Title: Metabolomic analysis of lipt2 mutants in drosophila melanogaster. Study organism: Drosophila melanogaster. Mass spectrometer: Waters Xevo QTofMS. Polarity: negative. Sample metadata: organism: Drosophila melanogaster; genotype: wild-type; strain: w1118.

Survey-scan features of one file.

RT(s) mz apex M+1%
225 114.052 4.3e0 -
225 174.841 3.0e0 -
226 128.009 6.1e0 -
227 299.006 8.1e0 -
227 228.040 1.1e1 -
227 60.019 1.0e1 -
227 70.950 2.0e0 -
229 72.945 3.0e0 -
231 240.970 1.4e1 -
231 70.950 2.0e0 -
232 89.025 1.1e1 -
232 102.951 4.1e0 -
235 142.022 1.2e1 -
237 228.158 3.4e0 -
237 104.958 3.0e0 -
239 117.018 8.8e0 -
240 284.985 4.1e0 -
242 240.974 1.1e1 -
243 96.961 6.8e0 -
244 60.021 4.1e0 -
244 147.024 3.3e0 -
244 78.961 2.0e0 -
245 122.025 1.1e1 -
246 71.015 1.5e1 -
247 700.082 8.1e0 -
247 105.010 2.0e0 -
248 60.017 6.1e0 -
249 96.970 1.0e1 -
252 218.003 1.0e1 -
252 192.969 3.0e0 -
253 170.841 6.4e0 -
254 188.973 1.0e1 -
255 142.021 1.4e1 -
255 232.990 6.0e0 -
255 172.824 4.1e0 -
255 299.010 7.1e0 -
256 158.994 8.1e0 -
260 240.970 1.1e1 -
262 128.003 7.1e0 -
262 105.022 3.0e0 -
